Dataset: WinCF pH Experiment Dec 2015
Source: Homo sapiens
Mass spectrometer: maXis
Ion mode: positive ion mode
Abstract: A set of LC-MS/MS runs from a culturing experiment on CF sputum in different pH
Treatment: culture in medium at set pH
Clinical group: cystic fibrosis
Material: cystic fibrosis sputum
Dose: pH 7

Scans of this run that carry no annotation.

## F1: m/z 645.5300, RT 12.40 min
645.5319:100 585.5221:37 264.2646:34 587.5328:32 282.2899:19 585.4812:18 643.5670:17 311.2887:14 494.5659:14 586.5262:13

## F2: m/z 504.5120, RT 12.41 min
504.5112:100 461.2409:20 501.5273:20 307.2706:19 298.3049:18 201.1662:18 149.0293:17 299.0125:17 502.5271:17 166.0904:16

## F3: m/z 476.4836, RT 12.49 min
476.4801:100 430.3879:19 240.2595:18 195.1005:17 263.1215:17 429.3946:16 315.2960:16 123.1182:15 466.6715:15 151.0751:14

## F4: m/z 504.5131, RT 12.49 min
504.5099:100 226.2497:23 502.4152:18 502.5158:17 118.0844:16 486.4901:15 242.2820:14 97.1046:13 119.0845:13 163.0029:13

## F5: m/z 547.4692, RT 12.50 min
264.2671:100 545.5744:50 265.2725:38 467.4534:33 282.2810:31 532.5424:26 284.2841:25 296.3107:23 266.2887:22 194.1188:22

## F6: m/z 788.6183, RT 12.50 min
184.0725:100 788.6273:13 605.5430:11 786.6069:9 340.2982:8 577.5466:6 117.0929:6 124.0868:6 127.1406:6 265.1730:6

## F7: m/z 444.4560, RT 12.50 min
444.4537:100 124.0862:16 148.9836:10 175.1259:9 325.2534:9 304.1675:9 137.0964:9 190.1537:8 140.1413:8 442.4518:8

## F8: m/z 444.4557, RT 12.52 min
444.4551:100 149.0275:14 165.1676:13 272.0839:13 132.9895:12 208.9839:12 160.0145:11 177.0889:11 295.2480:10 401.2990:10

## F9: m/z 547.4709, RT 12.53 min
264.2661:100 124.0879:45 532.5511:44 544.5408:37 545.5771:33 492.5379:32 282.2779:30 308.2973:30 252.2678:29 532.0403:29

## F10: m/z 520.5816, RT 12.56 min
520.5817:100 264.2661:29 482.5265:11 518.5310:9 265.2674:9 286.3125:8 268.3018:7 252.2674:7 301.2557:7 517.4321:7

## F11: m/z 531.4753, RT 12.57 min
528.5509:100 529.5504:89 529.4936:64 235.1746:51 179.1050:47 240.9381:45 471.4529:43 105.0024:41 528.4814:41 279.0034:41

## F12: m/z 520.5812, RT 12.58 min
520.5808:100 264.2662:28 268.2940:15 482.5320:14 238.2483:11 272.2943:9 282.2803:8 254.2853:8 256.2595:8 266.2800:8

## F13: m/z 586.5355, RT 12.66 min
308.2942:100 325.3204:59 307.3079:34 309.2962:24 586.5311:24 584.6073:7 326.3214:7 286.3053:5 308.8509:4 96.0926:4

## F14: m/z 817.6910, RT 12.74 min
184.0714:100 817.6960:33 185.0792:21 756.6057:20 815.7146:19 815.6499:17 814.6796:15 376.8258:13 813.6935:12 814.6400:12

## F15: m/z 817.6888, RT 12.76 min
184.0723:100 815.6445:44 817.6822:30 124.0867:27 207.9935:21 815.7373:16 133.1041:15 492.1147:14 509.6028:14 165.1138:13

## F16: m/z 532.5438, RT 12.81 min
532.5494:100 461.3568:51 530.4890:50 530.5333:45 529.5535:35 266.2874:33 517.5076:31 247.1920:31 277.1760:28 256.2594:27

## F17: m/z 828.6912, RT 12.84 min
184.0722:100 264.2671:43 630.6186:38 648.6324:37 810.6778:29 164.0061:28 649.6283:24 95.0877:23 689.6465:20 826.6632:18

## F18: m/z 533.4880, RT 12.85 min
284.2918:100 143.0149:53 266.2810:49 518.5569:44 531.3605:44 531.5607:42 533.4839:38 254.2808:35 489.2867:35 531.3961:35

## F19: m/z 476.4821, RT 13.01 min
476.4821:100 111.0911:15 240.2719:14 137.0571:13 124.0897:12 255.0588:12 114.0648:12 176.0877:12 125.0871:12 217.1929:11

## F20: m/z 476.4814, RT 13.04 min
476.4824:100 109.1006:18 460.4791:13 179.1024:11 163.0260:11 365.1374:11 96.9266:10 405.3633:9 180.0748:9 383.1780:9

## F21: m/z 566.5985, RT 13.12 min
520.5798:100 282.3125:61 521.5886:47 549.3365:21 240.2749:20 253.9641:20 496.2859:20 268.2670:19 528.4917:19 549.5808:19
